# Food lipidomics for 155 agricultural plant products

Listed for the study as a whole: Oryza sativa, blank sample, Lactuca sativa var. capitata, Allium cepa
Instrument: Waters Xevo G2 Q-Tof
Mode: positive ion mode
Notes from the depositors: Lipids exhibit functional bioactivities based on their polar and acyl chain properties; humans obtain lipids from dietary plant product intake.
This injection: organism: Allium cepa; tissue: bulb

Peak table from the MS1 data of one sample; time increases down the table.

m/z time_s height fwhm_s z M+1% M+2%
149.024 431 9.6e2 27 - - -
1066.870 431 4.4e2 1 - - -
1086.860 431 3.4e2 4 - - -
675.611 431 9.5e2 2 - - -
695.476 431 3.5e2 2 - - -
760.587 432 3.3e2 2 - - -
1467.043 432 3.1e2 2 - - -
676.595 432 5.3e2 2 - - -
758.570 432 4.0e2 5 - - -
753.677 432 3.1e2 2 - - -
398.388 433 8.3e2 3 - - -
712.485 433 5.4e2 7 - - -
766.704 433 3.9e2 3 - - -
972.618 433 4.8e2 2 - - -
971.607 433 4.2e2 2 - - -
872.612 433 3.9e2 3 - - -
716.607 433 3.1e2 2 - - -
752.668 433 6.6e2 4 - - -
974.580 433 4.7e2 2 - - -
573.495 433 3.6e2 2 - - -
915.792 433 8.3e2 3 1 49 -
761.585 433 6.1e2 2 - - -
1081.868 433 4.6e2 2 - - -
712.504 433 3.6e2 3 - - -
689.485 434 5.3e2 4 - - -
671.466 434 3.1e2 2 - - -
690.508 434 6.4e2 6 - - -
279.163 434 5.2e2 1 - - -
689.519 434 3.0e2 3 - - -
241.205 434 4.6e2 5 - - -
396.369 434 3.5e2 1 - - -
675.620 434 3.2e2 4 - - -
676.615 434 3.2e2 3 - - -
914.799 435 7.7e2 3 - - -
691.494 435 2.6e2 2 - - -
874.661 436 4.4e2 3 - - -
392.286 436 3.7e2 4 - - -
972.572 436 3.6e2 3 - - -
167.037 436 6.0e2 2 - - -
279.157 436 3.6e2 2 - - -
871.581 436 7.5e2 3 1 87 -
427.377 436 3.3e2 3 - - -
1107.910 437 5.1e2 7 - - -
982.288 437 4.1e2 3 - - -
872.637 437 6.3e2 1 - - -
710.478 437 5.9e2 6 1 35 -
980.273 437 3.7e2 2 - - -
872.574 437 3.9e2 2 - - -
691.523 437 3.8e2 2 - - -
1113.858 437 2.9e2 2 - - -
149.018 438 8.6e2 1 - - -
1109.915 438 4.1e2 2 - - -
765.708 438 2.9e2 2 - - -
758.552 438 2.8e2 2 - - -
241.200 438 3.8e2 3 - - -
752.664 438 2.9e2 2 - - -
1112.855 438 3.6e2 2 - - -
690.517 438 6.3e2 4 - - -
712.499 438 5.6e2 3 - - -
1107.891 439 6.4e2 2 - - -
724.680 439 5.2e2 4 - - -
688.499 439 8.7e2 2 - - -
188.953 439 4.2e2 2 - - -
1467.000 439 3.3e2 3 - - -
688.475 439 7.1e2 3 - - -
188.964 439 4.6e2 2 - - -
392.280 439 3.1e2 3 - - -
171.146 440 4.3e2 2 - - -
118.087 440 3.6e2 8 - - -
872.554 440 4.3e2 2 - - -
338.338 441 5.4e2 7 - - -
167.032 441 3.8e2 4 - - -
714.507 441 3.5e2 3 - - -
1095.920 442 4.2e2 2 - - -
207.158 442 3.2e2 7 - - -
427.372 442 2.7e2 4 - - -
199.172 442 2.7e2 3 - - -
690.503 442 5.0e2 3 - - -
693.448 442 5.0e2 5 1 58 44
758.559 442 3.4e2 3 - - -
784.586 442 7.1e2 2 - - -
689.496 442 5.5e2 5 - - -
118.083 443 5.0e2 3 - - -
691.584 443 4.4e2 2 - - -
923.312 443 3.0e2 1 - - -
783.581 443 3.0e2 1 - - -
944.824 443 3.0e2 2 - - -
1066.868 443 7.9e2 2 - - -
188.957 443 7.8e2 3 - - -
710.491 443 4.3e2 2 - - -
1469.040 443 2.6e2 3 - - -
921.300 443 5.4e2 3 - - -
872.573 443 5.3e2 2 - - -
906.753 443 4.9e2 2 - - -
1109.903 443 2.9e2 3 - - -
1083.887 443 4.0e2 2 - - -
778.677 444 4.0e2 1 - - -
752.669 444 2.9e2 3 - - -
295.223 444 9.6e2 2 - - -
338.324 444 7.3e2 2 - - -
871.581 444 6.5e2 3 - - -
1084.922 444 3.8e2 2 - - -
536.433 444 6.9e2 2 - - -
913.668 444 5.7e2 3 - - -
712.479 444 5.6e2 4 - - -
573.464 444 3.2e2 2 - - -
199.178 444 2.6e2 3 - - -
922.317 444 4.1e2 3 - - -
691.514 444 3.6e2 1 - - -
897.694 445 5.3e2 2 - - -
1093.902 445 3.7e2 3 - - -
749.662 445 3.7e2 2 - - -
1092.881 445 7.4e2 5 - - -
692.607 445 5.6e2 4 - - -
689.481 445 4.5e2 3 - - -
149.022 445 8.6e2 2 - - -
899.687 445 3.1e2 3 - - -
1110.901 445 2.7e2 3 - - -
895.744 446 6.5e2 3 - - -
397.384 446 4.1e2 3 - - -
199.168 446 3.4e2 3 - - -
712.505 446 3.2e2 3 1 39 -
898.700 446 3.0e2 5 - - -
575.496 446 2.8e2 2 - - -
295.231 446 7.9e2 4 1 31 -
691.604 446 5.4e2 5 - - -
690.503 446 4.3e2 3 - - -
537.436 446 4.2e2 4 - - -
750.665 446 3.5e2 3 - - -
962.771 446 2.8e2 4 - - -
537.453 446 3.5e2 4 - - -
711.477 446 3.3e2 2 - - -
114.088 446 3.2e2 1 - - -
890.780 446 4.1e2 4 1 77 -
188.962 447 8.4e2 5 - - -
142.933 447 3.6e2 2 - - -
873.599 447 3.3e2 1 - - -
897.685 447 4.3e2 1 - - -
758.571 447 3.4e2 5 - - -
427.377 447 3.0e2 2 - - -
871.578 447 5.0e2 2 - - -
207.156 448 4.3e2 5 - - -
689.497 448 3.4e2 3 - - -
782.561 448 2.9e2 3 - - -
118.085 448 2.6e2 1 - - -
1066.854 448 7.9e2 3 - - -
690.491 448 4.2e2 1 - - -
1083.912 448 4.1e2 2 - - -
714.496 448 3.7e2 7 - - -
1022.826 448 3.6e2 2 - - -
295.225 448 2.7e2 2 - - -
190.960 449 8.0e2 3 - - -
690.518 449 6.2e2 2 - - -
691.582 449 5.0e2 2 - - -
881.771 449 4.4e2 1 - - -
693.455 449 2.9e2 4 - - -
1067.900 449 2.9e2 4 - - -
871.564 449 5.4e2 2 - - -
785.589 450 3.3e2 2 - - -
1470.019 450 4.0e2 2 - - -
766.700 450 3.4e2 3 - - -
1066.888 450 5.8e2 2 - - -
710.475 450 5.2e2 2 - - -
784.576 450 2.6e2 2 - - -
139.124 450 2.6e2 1 - - -
190.957 451 9.6e2 2 - - -
671.472 451 3.5e2 2 - - -
1200.823 451 2.6e2 2 - - -
338.345 451 4.8e2 2 - - -
1116.872 451 3.9e2 4 - - -
118.086 451 3.7e2 1 - - -
1151.950 451 4.2e2 1 - - -
1180.939 451 2.9e2 2 - - -
537.442 452 5.6e2 4 - - -
129.103 452 5.0e2 1 - - -
279.160 452 4.9e2 3 - - -
881.727 452 4.6e2 3 - - -
427.382 452 3.4e2 2 - - -
842.716 452 4.9e2 2 - - -
687.627 452 4.4e2 2 - - -
767.699 452 3.8e2 5 - - -
1150.933 452 3.4e2 2 - - -
693.438 452 3.2e2 3 - - -
169.135 452 2.8e2 2 - - -
1111.933 452 7.9e2 2 1 31 -
882.734 452 2.9e2 3 - - -
536.430 453 7.5e2 4 - - -
691.495 453 3.9e2 2 - - -
149.931 453 9.3e2 7 - - -
1095.898 453 6.6e2 1 - - -
688.635 453 4.3e2 2 - - -
688.503 453 8.3e2 2 - - -
392.288 453 7.4e2 6 - - -
880.729 453 6.8e2 6 - - -
1111.902 453 6.7e2 2 - - -
613.556 453 5.6e2 4 - - -
712.491 453 5.6e2 2 - - -
199.170 453 2.8e2 3 - - -
672.627 454 3.2e2 2 - - -
695.458 454 4.1e2 2 - - -
1200.799 454 3.4e2 1 - - -
760.581 454 2.7e2 10 - - -
1080.886 454 2.6e2 3 - - -
766.706 454 7.0e2 2 - - -
689.485 454 4.9e2 4 - - -
784.586 454 3.3e2 7 - - -
714.520 454 2.7e2 1 - - -
1114.873 455 9.3e2 2 - - -
690.503 455 7.2e2 6 - - -
766.688 455 5.7e2 5 - - -
754.666 455 4.1e2 2 - - -
338.344 455 3.8e2 2 - - -
755.701 455 3.3e2 1 - - -
1095.914 455 2.8e2 2 - - -
872.576 455 4.5e2 5 - - -
573.484 455 3.9e2 1 - - -
872.597 456 6.9e2 2 - - -
870.757 456 5.5e2 2 - - -
911.752 456 2.9e2 2 - - -
188.965 456 5.4e2 2 - - -
1109.932 456 5.3e2 4 - - -
754.698 456 4.4e2 2 - - -
207.158 456 3.5e2 10 - - -
708.632 456 3.0e2 2 - - -
241.202 456 5.2e2 3 - - -
881.742 457 6.0e2 4 - - -
199.164 457 4.0e2 3 - - -
871.600 457 4.3e2 3 - - -
784.573 457 3.7e2 3 - - -
1093.878 458 5.9e2 2 - - -
693.445 458 4.7e2 6 - - -
910.758 458 3.6e2 6 - - -
170.128 458 9.6e2 4 - - -
188.958 458 9.3e2 3 - - -
910.786 458 4.9e2 3 - - -
870.726 458 4.6e2 7 1 49 -
118.087 458 3.9e2 7 - - -
1135.929 459 2.6e2 5 1 112 -
1025.847 459 4.7e2 6 - - -
1118.922 459 4.2e2 5 - - -
985.626 459 2.7e2 5 1 83 -
338.346 459 2.7e2 4 - - -
1092.873 460 4.0e2 3 - - -
1054.310 460 3.9e2 3 - - -
922.787 461 6.6e2 5 - - -
710.475 461 6.4e2 4 - - -
909.786 461 6.2e2 4 - - -
923.770 461 3.5e2 3 - - -
916.646 461 3.4e2 3 - - -
792.710 461 2.9e2 5 - - -
909.755 461 6.6e2 8 - - -
982.819 461 2.6e2 4 - - -
714.508 462 3.0e2 4 - - -
983.808 462 3.4e2 4 - - -
693.437 462 3.4e2 6 - - -
1118.897 463 5.4e2 7 - - -
965.809 463 4.7e2 6 - - -
688.469 463 3.4e2 3 - - -
171.149 463 3.1e2 6 - - -
1068.897 464 4.2e2 4 - - -
1106.887 464 3.2e2 3 1 53 -
671.474 464 2.8e2 2 - - -
898.783 464 2.7e2 3 - - -
857.746 464 9.1e2 5 - - -
690.502 465 5.2e2 3 - - -
768.702 465 4.4e2 4 - - -
149.935 465 6.1e2 2 - - -
994.351 465 3.6e2 4 - - -
1113.932 466 8.5e2 2 - - -
972.595 466 7.1e2 3 - - -
995.328 466 6.1e2 4 - - -
689.645 466 4.6e2 5 - - -
769.691 466 3.8e2 3 - - -
818.720 466 3.2e2 3 - - -
1117.894 466 6.1e2 5 1 74 -
149.022 466 5.4e2 3 - - -
1097.910 466 4.3e2 3 - - -
872.623 466 3.7e2 3 - - -
886.663 466 3.4e2 2 - - -
885.669 466 3.1e2 3 - - -
712.501 466 8.9e2 2 - - -
197.083 467 8.9e2 3 - - -
338.342 467 5.9e2 4 - - -
970.578 467 5.7e2 3 - - -
1011.816 467 4.6e2 3 - - -
973.606 467 3.4e2 2 - - -
690.512 467 5.7e2 2 - - -
908.752 467 4.0e2 3 - - -
689.633 467 3.0e2 2 - - -
241.205 467 2.9e2 3 - - -
190.959 468 8.7e2 7 - - -
864.700 468 7.2e2 5 - - -
807.733 468 5.0e2 2 - - -
716.519 468 4.2e2 3 - - -
565.511 468 3.1e2 2 - - -
130.052 468 3.6e2 2 - - -
537.433 468 3.4e2 3 - - -
780.702 468 9.8e2 3 - - -
383.336 468 5.2e2 3 - - -
365.316 468 4.7e2 1 - - -
118.087 468 4.0e2 4 - - -
565.494 468 3.6e2 5 - - -
938.814 468 2.7e2 3 - - -
710.481 468 5.0e2 2 - - -
760.572 468 4.4e2 3 - - -
865.701 468 3.8e2 4 - - -
537.445 468 3.0e2 4 - - -
671.460 468 3.0e2 2 - - -
780.680 469 3.8e2 1 - - -
970.616 469 3.4e2 3 - - -
874.636 469 3.2e2 2 - - -
156.118 469 2.9e2 2 - - -
712.508 469 3.3e2 1 - - -
771.590 469 4.4e2 2 - - -
760.590 469 2.9e2 3 - - -
884.782 470 3.8e2 2 - - -
808.682 470 4.3e2 3 - - -
970.596 470 3.1e2 2 - - -
149.022 470 8.0e2 2 - - -
891.688 470 3.2e2 2 - - -
695.445 470 3.2e2 4 - - -
207.163 470 3.0e2 3 - - -
806.722 470 5.9e2 2 - - -
876.718 470 3.0e2 3 - - -
125.109 470 2.9e2 1 - - -
169.130 471 6.5e2 2 - - -
690.510 471 6.5e2 2 - - -
809.721 471 2.9e2 4 - - -
689.498 471 4.8e2 18 - - -
808.705 471 3.1e2 4 - - -
171.153 471 4.4e2 7 - - -
856.514 472 8.0e2 2 - - -
873.756 472 5.5e2 1 - - -
167.033 472 4.6e2 3 - - -
130.053 472 3.7e2 2 - - -
844.731 472 3.5e2 2 - - -
769.709 472 7.5e2 3 - - -
710.499 472 2.8e2 2 - - -
794.729 472 5.5e2 4 - - -
338.344 472 5.4e2 2 - - -
1001.848 472 2.7e2 5 - - -
167.037 473 6.9e2 6 - - -
689.501 473 6.2e2 2 - - -
1138.966 473 6.0e2 2 - - -
986.830 473 4.0e2 5 1 65 -
147.932 473 9.8e2 12 - - -
875.696 473 6.2e2 7 - - -
891.669 473 3.8e2 5 - - -
129.107 473 3.4e2 6 - - -
1142.911 473 3.0e2 7 - - -
914.799 473 2.9e2 4 - - -
190.968 473 2.8e2 4 - - -
885.762 473 7.0e2 3 - - -
913.772 473 5.9e2 5 - - -
784.573 473 4.0e2 8 - - -
942.790 473 3.1e2 6 - - -
958.800 473 2.9e2 5 - - -
397.387 474 3.5e2 6 - - -
913.792 475 7.1e2 4 - - -
876.700 475 6.4e2 4 - - -
1139.970 475 4.6e2 4 - - -
874.760 475 2.9e2 6 - - -
1138.001 475 2.7e2 9 - - -
710.479 476 5.3e2 11 - - -
712.467 476 4.7e2 5 - - -
879.748 476 4.7e2 6 - - -
944.812 476 4.1e2 7 - - -
968.831 476 4.1e2 6 - - -
1014.872 476 4.1e2 9 - - -
671.459 476 3.4e2 9 - - -
1000.858 476 2.8e2 6 - - -
1027.870 477 6.8e2 7 1 60 -
953.809 477 6.6e2 6 - - -
988.644 477 5.3e2 4 - - -
689.488 477 4.9e2 14 - - -
338.338 477 3.9e2 13 - - -
985.652 477 3.6e2 6 - - -
971.783 477 3.3e2 4 - - -
794.716 478 7.2e2 7 1 80 -
190.962 478 6.7e2 8 - - -
970.809 478 6.4e2 7 1 69 -
944.798 478 4.8e2 8 - - -
985.820 478 5.9e2 4 - - -
952.804 478 5.7e2 5 - - -
984.816 478 5.5e2 5 - - -
940.801 479 9.5e2 3 - - -
199.174 479 3.9e2 4 - - -
832.740 479 3.9e2 7 1 56 -
1026.874 479 8.5e2 5 - - -
167.033 479 5.1e2 3 - - -
897.891 479 3.4e2 6 - - -
1137.954 480 4.3e2 2 - - -
885.743 480 3.4e2 2 - - -
794.726 481 7.9e2 3 1 54 -
782.700 481 5.0e2 6 - - -
199.171 481 4.6e2 4 - - -
1120.973 481 4.2e2 2 - - -
279.154 482 3.7e2 4 - - -
207.157 483 4.9e2 2 - - -
900.749 483 3.1e2 3 - - -
